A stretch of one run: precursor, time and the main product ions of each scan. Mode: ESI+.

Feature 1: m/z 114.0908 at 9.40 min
114.072 = 23
114.094 = 100

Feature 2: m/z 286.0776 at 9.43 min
80.947 = 13
156.183 = 3
203.128 = 11
210.875 = 4
215.885 = 21
221.864 = 23
228.121 = 100
228.158 = 17
231.874 = 13
243.883 = 30
245.883 = 12
261.896 = 8
263.886 = 7
284.341 = 7
286.076 = 36

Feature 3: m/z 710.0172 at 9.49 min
100.110 = 25
161.116 = 26
173.152 = 46
228.123 = 24
272.193 = 24
289.233 = 38
291.215 = 22
306.198 = 22
371.242 = 31
430.891 = 20
440.207 = 23
465.348 = 28
495.282 = 25
521.403 = 26
627.021 = 22
706.962 = 39
707.505 = 34
710.027 = 100

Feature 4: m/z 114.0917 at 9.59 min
75.947 = 16
97.061 = 4
114.093 = 100

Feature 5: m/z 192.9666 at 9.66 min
109.930 = 19
133.929 = 24
134.971 = 10
150.106 = 23
151.941 = 100
169.954 = 17
192.968 = 24

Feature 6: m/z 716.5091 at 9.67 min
101.093 = 12
115.112 = 81
117.090 = 33
159.137 = 9
173.155 = 100
174.158 = 16
214.156 = 29
231.197 = 49
233.177 = 32
243.174 = 26
290.244 = 13
301.217 = 13
347.279 = 14
371.242 = 9
427.293 = 8
429.286 = 9
485.348 = 15
601.422 = 17

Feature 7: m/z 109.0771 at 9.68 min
108.066 = 25
109.075 = 100
109.097 = 21

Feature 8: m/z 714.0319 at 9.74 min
81.031 = 15
101.097 = 15
115.113 = 89
117.090 = 37
173.153 = 100
175.136 = 13
214.157 = 29
231.194 = 9
232.197 = 14
233.177 = 25
243.176 = 18
272.195 = 24
301.220 = 16
369.260 = 13
427.291 = 15
429.279 = 13
543.383 = 12
712.140 = 15

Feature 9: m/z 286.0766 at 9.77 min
202.873 = 50
204.861 = 14
212.878 = 21
215.891 = 21
217.890 = 20
220.873 = 31
228.119 = 100
229.120 = 21
229.150 = 18
232.863 = 13
243.878 = 23
245.071 = 18
245.840 = 16
245.879 = 11
262.841 = 11
263.884 = 20
284.288 = 18
284.314 = 12

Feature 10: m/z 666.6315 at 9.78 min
133.087 = 13
226.113 = 16
252.263 = 18
253.273 = 17
264.268 = 100
282.289 = 12
283.276 = 12
311.291 = 12
323.020 = 13
361.132 = 11
472.187 = 16
500.050 = 11
618.645 = 20
630.617 = 27
648.625 = 94
649.628 = 42
650.634 = 11
666.640 = 13

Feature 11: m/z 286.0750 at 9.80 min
135.073 = 22
203.880 = 19
215.128 = 12
217.883 = 12
220.866 = 15
228.122 = 100
232.864 = 16
243.893 = 25
246.101 = 21
258.159 = 9
261.893 = 18
281.911 = 24
284.329 = 17

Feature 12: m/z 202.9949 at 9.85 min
91.964 = 38
124.084 = 20
135.989 = 16
143.971 = 100
158.117 = 38
160.967 = 29
174.111 = 20
174.997 = 25
178.958 = 25
179.981 = 38
181.965 = 23

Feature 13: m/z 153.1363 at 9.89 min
94.028 = 13
112.072 = 13
115.964 = 12
124.084 = 12
153.139 = 100

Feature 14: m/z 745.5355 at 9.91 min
115.112 = 74
117.092 = 33
173.154 = 100
174.160 = 22
214.156 = 30
231.198 = 42
234.185 = 15
235.172 = 23
272.699 = 16
291.212 = 18
301.212 = 24
347.275 = 23
387.272 = 15
429.269 = 15
543.384 = 26
544.401 = 17
561.386 = 13
745.545 = 30

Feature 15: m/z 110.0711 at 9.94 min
100.949 = 6
110.071 = 100

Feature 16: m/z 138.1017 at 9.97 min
90.946 = 15
95.971 = 16
99.949 = 51
109.954 = 15
116.977 = 16
118.960 = 21
122.965 = 21
126.969 = 52
129.953 = 14
138.105 = 100

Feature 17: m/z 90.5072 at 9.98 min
78.001 = 36
79.001 = 32
79.999 = 12
82.998 = 62
85.940 = 9
87.005 = 100
87.022 = 21
88.005 = 80
89.002 = 21

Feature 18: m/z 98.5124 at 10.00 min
77.001 = 16
77.997 = 23
79.998 = 14
82.999 = 61
85.947 = 10
85.995 = 18
86.007 = 20
87.005 = 100
88.004 = 10
89.006 = 19
90.007 = 14
90.949 = 15
90.989 = 11
96.016 = 10
97.010 = 27

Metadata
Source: Homo sapiens
Mass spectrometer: maXis
Preparation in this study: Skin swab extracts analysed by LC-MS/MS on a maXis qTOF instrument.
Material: skin swab extract
Title: skin swabs
Keywords: skin swabs, lesions
